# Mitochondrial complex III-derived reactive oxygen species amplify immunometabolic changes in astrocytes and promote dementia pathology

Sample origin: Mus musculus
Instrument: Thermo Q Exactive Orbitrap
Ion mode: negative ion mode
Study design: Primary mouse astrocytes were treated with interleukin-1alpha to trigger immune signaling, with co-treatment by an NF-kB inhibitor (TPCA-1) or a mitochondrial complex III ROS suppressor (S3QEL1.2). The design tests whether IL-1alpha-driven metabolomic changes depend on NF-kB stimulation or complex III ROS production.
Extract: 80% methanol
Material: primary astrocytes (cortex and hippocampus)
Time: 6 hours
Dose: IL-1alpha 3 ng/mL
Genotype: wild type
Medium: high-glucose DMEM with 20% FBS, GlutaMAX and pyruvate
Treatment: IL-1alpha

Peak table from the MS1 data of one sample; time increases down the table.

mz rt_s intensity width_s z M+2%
567.051 483 4.2e4 19 - -
531.003 483 3.4e4 24 - -
455.037 483 3.4e4 14 - -
314.041 484 7.7e4 22 - -
162.023 484 6.1e4 15 - -
593.010 484 4.1e4 19 - -
143.046 484 3.5e4 86 - -
268.992 484 3.4e4 21 - -
233.078 484 2.5e4 9 - -
217.020 485 3.9e4 17 - -
211.020 485 2.6e4 5 - -
313.026 487 1.7e5 22 - -
485.048 487 5.8e4 48 - -
112.922 487 5.7e4 17 - -
104.043 487 3.8e4 12 - -
159.102 487 2.7e4 12 - -
246.981 487 2.6e4 11 - -
135.056 487 2.5e4 50 - -
114.020 488 3.0e5 162 1 -
89.047 488 1.6e5 7 - -
463.008 488 3.3e4 10 - -
228.085 488 2.8e4 10 - -
199.098 488 2.6e4 16 - -
172.061 489 4.0e4 29 - -
141.067 489 3.2e4 20 - -
136.050 489 2.7e4 27 - -
288.094 490 5.4e4 15 - -
342.966 490 4.2e4 78 - -
174.077 490 3.8e4 12 - -
380.004 490 3.4e4 15 - -
565.102 490 3.1e4 12 - -
487.046 490 2.5e4 9 - -
204.087 492 6.7e4 12 - -
160.907 492 4.6e4 20 - -
125.001 492 3.8e4 12 - -
174.030 493 8.4e4 16 - -
255.132 493 6.3e4 12 - -
504.092 493 3.4e4 11 - -
197.057 493 2.9e4 159 - -
121.041 493 2.8e4 61 - -
133.052 494 4.4e4 30 - -
436.061 494 3.0e4 15 - -
482.097 495 1.3e5 15 1 27
94.972 495 9.0e4 161 - -
564.101 495 5.9e4 15 - -
138.030 495 5.4e4 6 - -
192.033 495 4.7e4 19 - -
542.106 495 4.6e4 17 - -
142.025 495 3.5e4 34 - -
175.061 495 3.0e4 5 - -
134.028 495 2.8e4 12 - -
212.060 495 2.6e4 10 - -
90.030 495 2.5e4 7 - -
340.086 497 2.7e5 14 1 14
400.094 497 2.0e5 14 1 25
201.049 497 1.1e5 14 - -
422.089 497 7.6e4 15 1 -
315.141 497 7.2e4 11 - -
457.152 497 4.1e4 9 - -
125.900 497 3.7e4 15 - -
205.027 497 2.8e4 11 - -
539.155 497 2.8e4 11 - -
188.093 497 2.5e4 31 - -
129.019 498 1.6e5 36 - -
196.072 498 4.8e4 16 - -
234.038 498 4.3e4 15 - -
420.073 498 3.2e4 15 - -
316.041 498 2.6e4 7 - -
217.083 499 1.3e5 15 - -
168.078 499 8.5e4 15 - -
141.012 499 2.7e4 49 - -
101.035 499 2.5e4 46 - -
116.067 500 2.1e5 14 - -
156.912 500 1.8e5 9 - -
338.070 500 9.2e4 16 - -
158.910 500 9.1e4 19 - -
116.077 500 7.1e4 14 - -
236.060 500 6.9e4 14 - -
196.059 500 6.6e4 11 - -
313.125 500 4.3e4 7 - -
399.080 500 2.6e4 9 - -
176.981 502 3.8e5 239 1 42
256.067 502 3.7e5 15 1 13
234.976 502 2.2e5 5 - -
217.003 502 1.7e5 165 - -
231.978 502 1.5e5 5 - -
236.971 502 7.0e4 9 - -
121.944 502 6.4e4 17 - -
398.079 502 5.7e4 16 - -
152.002 502 4.6e4 15 - -
96.987 502 2.8e4 11 - -
232.023 502 2.6e4 9 - -
179.955 502 2.6e4 12 - -
201.016 507 9.9e4 64 - -
480.082 507 4.5e4 17 - -
205.000 507 4.0e4 29 - -
292.041 507 3.1e4 16 - -
189.035 507 2.6e4 11 - -
201.015 508 9.1e4 34 - -
279.060 508 5.5e4 13 - -
152.064 508 5.1e4 15 - -
214.057 508 2.5e4 11 - -
270.047 509 3.3e5 15 1 13
211.082 509 8.9e4 15 - -
185.994 509 5.5e4 16 - -
273.021 509 4.4e4 14 - -
210.025 509 4.2e4 14 - -
318.992 509 3.6e4 41 - -
176.056 509 3.1e4 21 - -
355.024 509 2.8e4 14 - -
352.037 509 2.6e4 14 - -
219.098 509 2.5e4 13 - -
213.013 510 3.1e5 15 1 -
352.049 510 1.3e5 15 1 18
412.058 510 6.8e4 14 1 -
150.017 510 6.1e4 15 - -
187.038 510 4.3e4 20 - -
204.000 512 3.9e5 25 - -
92.975 512 2.4e5 237 - -
201.018 512 8.7e4 15 - -
205.997 512 5.3e4 24 - -
292.029 512 5.1e4 16 - -
368.006 512 5.0e4 19 - -
152.996 512 2.5e4 66 - -
210.038 513 3.4e5 18 - -
143.991 513 2.1e5 21 - -
286.003 513 1.6e5 16 1 14
346.011 513 8.3e4 15 1 -
428.014 513 4.5e4 14 - -
434.052 513 3.8e4 14 - -
531.004 513 2.9e4 16 - -
135.050 513 2.7e4 92 - -
145.025 513 2.5e4 64 - -
236.003 514 1.2e5 13 - -
201.035 514 7.2e4 32 - -
299.002 514 6.0e4 29 - -
487.046 514 4.2e4 20 1 -
152.023 514 3.5e4 18 - -
206.974 514 3.0e4 18 - -
141.023 514 2.9e4 86 - -
101.981 514 2.6e4 14 - -
214.022 515 2.1e5 16 - -
507.042 515 1.0e5 20 1 29
301.026 515 4.9e4 45 - -
486.050 515 4.8e4 20 - -
567.051 515 4.5e4 15 1 -
208.028 515 2.8e4 14 - -
201.012 515 2.8e4 31 - -
200.056 515 2.5e4 44 - -
236.992 517 3.2e5 51 - -
425.040 517 2.4e5 23 1 30
379.003 517 1.3e5 30 1 35
485.048 517 9.3e4 18 - -
591.012 517 5.4e4 16 1 54
517.725 517 5.1e4 13 2 -
216.013 517 3.7e4 122 - -
293.038 517 3.2e4 16 - -
116.928 518 1.9e5 28 - -
155.010 518 9.8e4 14 - -
366.033 518 6.3e4 24 - -
238.989 518 5.3e4 47 - -
237.992 518 4.9e4 46 - -
402.974 518 3.8e4 16 - -
383.029 518 3.1e4 16 - -
117.929 518 2.9e4 44 - -
114.936 519 3.4e4 66 - -
127.001 520 2.1e5 16 - -
447.034 520 8.1e4 21 1 -
320.971 520 4.3e4 24 - -
235.953 520 4.2e4 24 - -
178.960 520 4.0e4 47 - -
194.906 522 1.0e5 13 - -
329.021 522 3.6e4 18 - -
163.061 522 3.0e4 39 - -
140.986 522 2.7e4 16 - -
269.013 523 6.9e4 16 - -
180.033 524 1.8e5 22 - -
178.972 524 7.3e4 187 - -
89.026 525 1.7e5 8 - -
283.078 525 4.3e4 15 - -
133.052 525 3.7e4 34 - -
142.025 527 3.1e4 29 - -
362.132 527 2.6e4 17 - -
220.119 528 2.9e5 14 1 -
146.082 528 1.2e5 15 - -
272.054 529 3.6e4 24 - -
256.059 529 3.3e4 11 - -
299.073 529 3.2e4 11 - -
404.081 532 9.0e4 24 - -
313.026 532 3.6e4 27 - -
244.056 532 3.2e4 22 - -
231.036 533 1.4e5 27 1 -
308.098 533 1.1e5 16 - -
201.035 533 6.4e4 21 - -
213.025 533 5.6e4 25 - -
132.066 533 3.2e4 19 - -
215.042 533 2.9e4 16 - -
201.113 533 2.5e4 44 - -
131.035 534 3.0e5 14 - -
263.097 534 1.5e5 16 1 -
208.119 534 1.3e5 9 - -
85.029 534 1.2e5 27 - -
171.015 534 1.0e5 25 - -
153.017 534 8.8e4 29 - -
198.090 534 7.3e4 10 - -
344.060 534 6.1e4 26 - -
322.069 534 5.9e4 24 - -
304.125 534 5.3e4 6 - -
171.027 534 4.6e4 22 - -
405.055 534 4.2e4 25 - -
323.065 534 3.9e4 24 - -
269.088 534 3.5e4 11 - -
225.061 534 3.3e4 24 - -
446.136 534 2.8e4 5 - -
465.112 534 2.6e4 17 - -
507.180 534 2.5e4 10 - -
281.107 535 1.8e5 7 - -
149.045 535 1.7e5 19 - -
464.239 535 9.3e4 7 - -
425.177 535 9.0e4 9 1 -
383.122 535 7.9e4 12 - -
442.120 535 6.4e4 21 - -
159.015 535 6.0e4 35 - -
485.199 535 5.3e4 9 - -
344.072 535 5.0e4 25 - -
425.190 535 4.1e4 10 - -
346.161 535 3.9e4 9 - -
278.043 535 3.7e4 21 - -
567.188 535 3.6e4 10 - -
365.169 535 3.3e4 6 - -
546.229 535 2.9e4 7 - -
201.013 535 2.8e4 53 - -
203.067 535 2.7e4 10 - -
141.004 535 2.5e4 21 - -
144.030 537 2.5e5 14 - -
259.130 537 1.1e5 20 - -
324.093 537 7.6e4 10 - -
319.143 537 4.9e4 9 - -
283.166 537 3.5e4 6 - -
202.048 537 3.0e4 17 - -
119.050 537 2.6e4 15 - -
239.077 538 1.9e5 22 1 -
324.075 538 6.5e4 17 - -
180.077 538 2.8e4 14 - -
71.014 539 4.0e5 20 1 -
321.067 539 2.9e5 25 - -
261.046 539 8.7e4 25 - -
261.059 539 8.0e4 27 - -
277.033 539 5.5e4 26 - -
95.014 539 5.0e4 20 - -
443.131 539 5.0e4 16 - -
205.052 539 4.9e4 26 - -
182.070 539 4.9e4 17 - -
238.025 539 3.8e4 21 - -
171.077 539 3.2e4 20 - -
299.073 540 3.0e4 9 - -
226.083 542 4.0e4 12 - -
282.033 543 4.8e4 29 - -
215.024 543 4.3e4 15 - -
215.022 543 3.2e4 25 - -
219.034 543 2.9e4 12 - -
426.063 543 2.6e4 15 - -
403.070 544 6.5e4 29 - -
464.089 544 4.3e4 25 1 -
185.022 545 8.5e4 11 - -
403.057 547 1.7e5 27 1 -
306.968 547 9.6e4 14 - -
343.049 547 4.8e4 27 - -
361.007 547 4.1e4 10 - -
485.062 547 4.1e4 27 - -
305.054 547 3.2e4 10 - -
425.053 547 2.6e4 5 - -
175.072 548 4.6e4 10 - -
150.023 548 2.9e4 13 - -
234.975 549 1.8e5 6 - -
231.978 549 1.6e5 6 - -
236.971 549 8.7e4 6 - -
254.948 549 6.0e4 6 - -
201.035 550 7.0e4 35 - -
146.966 550 4.5e4 37 - -
168.078 552 1.2e5 13 - -
425.040 553 1.3e5 32 1 -
507.042 553 4.9e4 30 1 39
370.124 553 2.7e4 14 - -
171.041 554 3.7e4 21 - -
173.093 556 2.7e5 13 1 -
171.066 556 1.0e5 27 - -
485.047 556 3.6e4 29 - -
173.957 556 3.5e4 26 - -
320.971 556 3.2e4 34 - -
102.056 557 3.1e5 30 1 -
114.031 557 1.7e5 20 - -
299.048 557 8.8e4 17 - -
145.062 557 6.2e4 10 - -
140.010 557 4.7e4 20 - -
193.013 557 2.9e4 16 - -
239.039 558 1.8e5 17 - -
158.034 558 5.0e4 14 - -
463.054 558 3.5e4 17 - -
323.095 558 2.9e4 14 - -
381.051 559 1.1e5 16 1 -
238.093 559 1.0e5 22 - -
405.073 559 8.0e4 16 1 43
97.004 559 5.5e4 20 - -
220.032 559 4.1e4 16 - -
323.083 561 2.5e5 16 1 13
263.062 561 2.3e5 17 1 14
241.093 561 1.8e5 16 1 -
370.140 561 1.4e5 10 - -
157.026 561 1.0e5 12 - -
285.045 561 1.0e5 17 - -
345.065 561 5.7e4 17 - -
487.076 561 5.6e4 16 - -
173.057 561 5.3e4 10 - -
321.042 561 4.4e4 18 - -
405.086 561 4.0e4 16 - -
284.049 561 3.0e4 18 - -
339.115 561 3.0e4 12 - -
154.947 561 2.9e4 29 - -
361.039 561 2.8e4 17 - -
242.014 561 2.7e4 18 - -
260.997 561 2.6e4 16 - -
279.048 563 3.8e4 17 - -
272.062 566 6.3e4 23 - -
181.009 566 3.1e4 35 - -
455.097 566 2.6e4 17 - -
208.934 567 7.6e4 30 - -
235.953 567 5.0e4 22 - -
209.066 567 4.0e4 42 - -
427.037 567 3.3e4 34 - -
194.906 569 1.5e5 31 - -
170.997 569 9.8e4 22 - -
232.979 569 3.8e4 31 - -
210.931 569 3.2e4 27 - -
195.906 570 2.6e4 30 - -
238.981 571 9.4e4 36 - -
239.060 571 5.2e4 18 - -
175.072 573 2.9e4 19 - -
121.031 575 6.7e4 128 - -
260.981 575 4.5e4 19 - -
342.966 575 4.1e4 17 - -
142.025 575 3.0e4 40 - -
114.936 575 3.0e4 10 - -
369.120 576 4.0e5 12 1 -
181.029 576 3.8e5 10 - -
223.020 576 2.7e5 13 1 -
365.031 576 2.7e5 37 1 11
178.973 576 2.4e5 14 - -
403.057 576 1.6e5 11 1 28
164.038 576 1.5e5 15 - -
245.043 576 1.3e5 24 - -
403.070 576 1.1e5 11 1 -
106.041 576 1.1e5 51 - -
260.963 576 8.7e4 15 - -
368.124 576 8.5e4 13 - -
117.929 576 8.1e4 6 - -
447.034 576 7.8e4 31 - -
258.983 576 6.8e4 20 - -
283.016 576 6.3e4 9 - -
252.066 576 6.0e4 10 - -
425.052 576 5.9e4 8 - -
138.031 576 5.8e4 82 - -
178.960 576 4.9e4 15 - -
485.061 576 4.4e4 8 - -
143.002 576 4.2e4 17 - -
247.040 576 4.2e4 23 - -
463.009 576 3.7e4 8 - -
114.935 576 3.5e4 19 - -
441.026 576 3.3e4 7 - -
302.072 576 3.0e4 12 - -
186.041 576 2.8e4 25 - -
116.043 576 2.8e4 56 - -
243.048 576 2.7e4 10 - -
125.900 576 2.7e4 19 - -
282.957 576 2.6e4 13 - -
156.991 578 2.4e5 43 - -
261.058 578 1.7e5 14 - -
321.080 578 1.6e5 14 - -
278.981 578 1.2e5 9 - -
343.049 578 1.1e5 10 - -
305.023 578 1.1e5 8 - -
153.017 578 9.3e4 14 - -
359.023 578 8.0e4 11 - -
275.054 578 7.7e4 17 - -
201.038 578 7.5e4 12 - -
231.036 578 6.9e4 14 - -
171.015 578 6.5e4 11 - -
223.007 578 6.5e4 8 - -
365.019 578 5.4e4 9 - -
89.021 578 4.8e4 8 - -
171.027 578 4.7e4 16 - -
85.014 578 4.6e4 10 - -
196.028 578 4.3e4 14 - -
118.969 578 3.8e4 18 - -
101.009 578 3.0e4 8 - -
359.036 578 3.0e4 9 - -
307.084 578 2.9e4 9 - -
277.051 578 2.8e4 9 - -
180.030 578 2.6e4 59 - -
463.078 579 4.9e4 10 - -
